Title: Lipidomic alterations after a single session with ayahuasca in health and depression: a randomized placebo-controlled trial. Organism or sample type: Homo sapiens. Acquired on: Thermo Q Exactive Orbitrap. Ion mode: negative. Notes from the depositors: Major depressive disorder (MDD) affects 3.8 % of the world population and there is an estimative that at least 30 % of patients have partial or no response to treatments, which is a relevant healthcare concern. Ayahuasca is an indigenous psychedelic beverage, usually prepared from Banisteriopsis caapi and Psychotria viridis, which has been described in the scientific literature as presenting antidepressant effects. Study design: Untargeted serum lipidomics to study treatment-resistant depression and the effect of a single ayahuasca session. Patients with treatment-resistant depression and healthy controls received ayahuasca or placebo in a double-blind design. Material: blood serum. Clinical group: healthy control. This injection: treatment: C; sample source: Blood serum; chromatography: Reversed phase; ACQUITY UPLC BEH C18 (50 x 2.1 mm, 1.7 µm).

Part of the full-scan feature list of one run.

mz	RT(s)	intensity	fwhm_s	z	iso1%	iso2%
332.8841	303	8.4e4	10	-	-	-
301.0777	303	7.9e4	36	-	-	-
112.0016	303	7.8e4	87	-	-	-
251.1482	303	7.1e4	8	-	-	-
127.0764	303	6.7e4	11	-	-	-
406.9362	303	6.5e4	7	-	-	-
189.0074	303	6.1e4	21	-	-	-
165.0409	304	6.8e4	22	-	-	-
541.3234	304	6.4e4	7	-	-	-
396.1460	304	6.3e4	7	-	-	-
217.0907	304	1.0e5	3	-	-	-
352.9488	304	7.1e4	17	-	-	-
173.0455	305	7.1e4	75	-	-	-
356.9772	306	7.1e4	14	-	-	-
229.1444	307	7.9e4	57	-	-	-
213.1136	307	6.8e4	4	-	-	-
206.9805	307	6.5e4	11	-	-	-
286.9511	308	8.3e4	19	-	-	-
188.9720	308	7.7e4	20	-	-	-
279.9181	309	2.4e5	7	-	-	-
418.9133	309	8.9e4	34	-	-	-
216.9208	309	6.7e4	4	-	-	-
141.0118	310	2.6e5	16	-	-	-
602.3471	310	1.4e5	9	-	-	-
125.9000	310	1.1e5	9	-	-	-
494.3412	310	8.4e4	10	-	-	-
149.0608	310	6.7e4	6	-	-	-
513.3022	310	6.6e4	7	-	-	-
406.9365	310	6.5e4	4	-	-	-
213.0157	310	6.2e4	12	-	-	-
375.1849	310	4.1e5	7	1	27	-
221.9995	310	9.2e4	172	-	-	-
866.5911	310	7.2e4	12	-	-	-
117.0558	310	7.0e4	30	-	-	-
431.2285	311	8.2e4	31	-	-	-
111.0201	311	7.0e4	18	-	-	-
248.0801	312	1.3e5	30	-	-	-
255.1240	312	9.6e4	16	-	-	-
387.2029	312	9.5e4	5	-	-	-
457.9984	312	6.9e4	12	-	-	-
145.0871	312	6.7e4	18	-	-	-
231.9433	312	6.5e4	10	-	-	-
365.2464	313	2.8e5	5	-	-	-
146.9597	313	1.1e5	9	-	-	-
472.9168	313	1.0e5	19	-	-	-
303.1451	313	7.2e4	21	-	-	-
621.0014	313	6.8e4	5	-	-	-
213.1136	313	6.5e4	10	-	-	-
146.9185	314	6.5e4	69	-	-	-
225.1496	314	6.5e4	31	-	-	-
428.9149	314	6.4e4	11	-	-	-
216.9183	315	1.4e5	27	-	-	-
241.1446	315	9.4e4	81	-	-	-
378.9850	315	7.7e4	43	-	-	-
619.3008	315	7.5e4	10	-	-	-
298.2470	316	6.0e4	8	-	-	-
146.9596	316	1.2e5	5	-	-	-
259.1553	316	7.2e4	47	-	-	-
371.1706	316	6.3e4	5	-	-	-
353.9288	316	6.1e4	9	-	-	-
147.9630	317	1.5e5	125	-	-	-
182.9888	317	7.1e4	8	-	-	-
301.1659	317	6.9e4	4	-	-	-
216.9852	317	6.4e4	8	-	-	-
226.1453	318	6.2e4	10	-	-	-
146.9722	319	9.7e4	7	-	-	-
406.9364	319	6.9e4	7	-	-	-
209.0672	319	6.5e4	22	-	-	-
131.0615	320	6.9e4	41	-	-	-
313.2387	320	6.5e4	14	-	-	-
149.0094	321	6.4e4	4	-	-	-
616.3260	321	8.5e4	12	-	-	-
301.0780	321	6.3e4	6	-	-	-
140.9724	322	1.4e5	10	-	-	-
331.1764	322	8.9e4	34	-	-	-
423.3842	322	8.1e4	10	-	-	-
303.1451	322	7.5e4	11	-	-	-
230.0281	322	6.9e4	7	-	-	-
127.9966	322	6.4e4	10	-	-	-
215.1654	322	6.2e4	19	-	-	-
251.1483	323	8.4e4	20	-	-	-
343.1763	323	7.5e4	7	-	-	-
134.8652	324	2.5e5	14	-	-	-
538.9987	324	2.2e5	44	-	-	-
279.9179	324	2.2e5	4	-	-	-
255.9607	324	1.1e5	18	-	-	-
136.8631	324	1.0e5	29	-	-	-
165.0409	324	9.7e4	7	-	-	-
517.0039	324	8.9e4	21	-	-	-
173.0455	324	8.3e4	9	-	-	-
175.0976	324	7.1e4	78	-	-	-
172.1061	324	6.9e4	17	-	-	-
192.1394	324	6.1e4	21	-	-	-
250.9816	325	4.1e5	253	-	-	-
158.9755	325	3.9e5	7	-	-	-
591.2797	325	3.3e5	5	1	31	34
538.3486	325	3.2e5	4	-	-	-
471.2811	325	3.0e5	6	-	-	-
141.0114	325	2.8e5	24	-	-	-
615.3240	325	2.6e5	10	-	-	-
